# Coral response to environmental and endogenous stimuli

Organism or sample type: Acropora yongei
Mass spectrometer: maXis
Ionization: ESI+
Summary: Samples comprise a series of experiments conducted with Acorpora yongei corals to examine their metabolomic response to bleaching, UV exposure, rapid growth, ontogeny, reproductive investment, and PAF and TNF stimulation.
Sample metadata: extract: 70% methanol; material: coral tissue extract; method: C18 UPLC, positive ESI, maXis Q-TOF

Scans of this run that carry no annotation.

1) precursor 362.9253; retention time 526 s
strong (>30%): 90.9742 149.0239 150.0260 158.9645 182.0878 226.9495 253.1792 256.2633 265.1414 268.2289 275.1238 275.1602 360.3493 361.2367 361.3246
medium (5-30%): 200.9480 361.1998 361.2868

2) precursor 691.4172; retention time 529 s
strong (>30%): 691.4192
medium (5-30%): 158.9637 189.0168 200.9579 216.9252 218.9171 240.9153 270.9805 285.9339 317.2704 336.9321 351.3250 366.1453 373.2741 404.8398 418.9394 562.7600 689.4611

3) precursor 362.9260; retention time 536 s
strong (>30%): 158.9631 178.1220 205.1283 207.1026 226.9500 291.2312 302.1695 345.1419 361.2373
medium (5-30%): 135.0054 149.0272 287.1497 291.0716 359.7193 361.1702

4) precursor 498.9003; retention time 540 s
strong (>30%): 226.9525 294.9400
medium (5-30%): 140.9569 143.0319 158.9636 203.1435 208.9022 220.8354 227.9542 295.1397 299.1362 307.0460 351.1313 369.0492 422.1638 477.2077 496.2799 496.3597

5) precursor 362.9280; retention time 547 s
strong (>30%): 90.9761 158.9656 159.9638 162.0496 175.1486 182.8915 226.9511 227.9507 249.1483 300.9005 305.1999 306.2229 323.1387 330.1705 360.3567 361.1694 361.2090 361.3094

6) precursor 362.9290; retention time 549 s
strong (>30%): 90.9742 131.0844 158.9608 226.9548 232.0576 249.1012 305.1303 322.2414 329.1732 360.3151 361.3218
medium (5-30%): 138.0560 149.0998 191.1044 211.1253 240.0632 361.1640 361.2411

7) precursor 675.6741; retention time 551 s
strong (>30%): 321.3135 338.3427 339.3464
medium (5-30%): 97.0993 111.1159 128.1162 195.1734 195.2068 200.9519 206.1929 211.1549 240.2356 241.2680 270.8827 303.3054 336.9305 340.3595 673.3683

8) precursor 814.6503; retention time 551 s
strong (>30%): 477.3206
medium (5-30%): 200.9518 218.1054 226.9459 243.9556 336.9257 362.9123 404.9137 405.8582 405.9344 428.2418 456.8236 472.9182 473.8361 475.4230 476.4215 478.3173 726.7682

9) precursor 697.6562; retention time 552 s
strong (>30%): 360.3237 361.3274
medium (5-30%): 181.0879 217.1923 226.9549 249.1553 273.9703 285.9303 309.1621 325.2717 357.1577 360.4105 361.3670 413.2661 415.2737 493.1197 560.3967 665.4899

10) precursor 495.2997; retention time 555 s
strong (>30%): 495.3025
medium (5-30%): 158.9667 208.1697 220.9363 226.9401 252.1077 320.8687 335.1591 339.1422 405.3415 407.1987 428.2380 453.2961 493.2396 493.3766
weak (<5%): 156.9332 218.1144 413.2635

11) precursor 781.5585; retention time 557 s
strong (>30%): 391.2812 413.2657
medium (5-30%): 226.9511 391.3300 392.2833 393.2954 394.2947 414.2691
weak (<5%): 135.0052 251.8639 301.1433 415.2696

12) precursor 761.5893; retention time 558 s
strong (>30%): 391.2817 393.2953 394.3014
medium (5-30%): 158.9659 216.9239 392.2844 489.8991 522.5944
weak (<5%): 226.9516 242.9549 294.9373 336.9116 352.9041 362.9264 388.2784 393.2155 395.3058 488.8805
